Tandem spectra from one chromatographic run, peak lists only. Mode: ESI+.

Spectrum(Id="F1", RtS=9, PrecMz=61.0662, peaks=[(60.9631,32),(61.0273,127),(61.0454,1000),(61.0611,127),(61.0694,63)])

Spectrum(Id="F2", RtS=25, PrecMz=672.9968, peaks=[(104.9940,12),(186.9922,15),(262.9815,302),(344.9854,1000),(345.0423,12),(426.9875,182),(508.9922,725),(590.9922,134),(672.9977,612)])

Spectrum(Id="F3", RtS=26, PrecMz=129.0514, peaks=[(70.0704,17),(84.9626,38),(87.0580,247),(112.0990,65),(129.0532,1000)])

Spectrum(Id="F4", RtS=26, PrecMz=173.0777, peaks=[(59.0630,99),(59.0857,23),(71.9435,8),(90.9869,9),(104.9921,40),(113.9512,111),(114.0941,148),(154.9811,73),(173.0793,1000)])

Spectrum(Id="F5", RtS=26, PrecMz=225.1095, peaks=[(73.0672,118),(74.0653,56),(83.0003,44),(104.9915,317),(119.0855,35),(164.9204,21),(165.0012,219),(207.1098,23),(208.1680,129),(225.1112,1000)])

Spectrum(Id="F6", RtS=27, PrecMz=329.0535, peaks=[(104.9923,132),(129.0495,17),(164.9212,125),(229.1042,31),(246.9207,67),(246.9971,81),(247.0066,217),(247.0925,68),(262.9795,45),(329.0513,1000)])

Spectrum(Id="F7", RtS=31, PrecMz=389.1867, peaks=[(79.0567,58),(105.0708,562),(106.0723,227),(107.0771,149),(121.0611,72),(204.9708,40),(263.0186,56),(329.2173,68),(372.2273,91),(389.1877,1000)])

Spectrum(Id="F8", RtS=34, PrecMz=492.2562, peaks=[(88.0765,71),(106.0872,521),(251.0440,301),(307.1214,80),(363.1676,899),(410.1541,123),(410.1681,600),(419.2406,357),(475.2986,1000),(492.2560,708)])

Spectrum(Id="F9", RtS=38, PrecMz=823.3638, peaks=[(409.1628,241),(437.1932,1000),(823.3679,243)])

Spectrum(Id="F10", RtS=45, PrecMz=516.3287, peaks=[(100.1109,27),(102.1283,678),(256.9601,65),(327.2527,139),(332.8692,28),(355.2835,255),(414.9509,121),(417.2126,56),(432.9572,47),(516.3281,1000)])

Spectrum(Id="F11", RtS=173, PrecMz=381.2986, peaks=[(154.9341,23),(172.9427,135),(214.9582,27),(214.9903,59),(216.9318,42),(257.9608,26),(260.9573,176),(276.9917,40),(278.9674,47),(381.2996,1000)])

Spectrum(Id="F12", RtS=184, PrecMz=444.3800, peaks=[(59.0623,885),(59.0744,130),(309.2218,119),(310.2184,358),(315.1872,140),(328.2234,143),(427.2685,163),(427.2896,117),(427.3032,479),(444.3758,1000)])

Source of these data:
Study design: Lipidomics of retinal exudates in Coats disease, comparing subretinal fluid and cyst/blood-derived material with plasma from patients and a control. Pooled plasma, lipid standards and experiment pools serve as quality and reference samples.
Sample: run type: standard; material: lipid standards; method: positive mode
Project: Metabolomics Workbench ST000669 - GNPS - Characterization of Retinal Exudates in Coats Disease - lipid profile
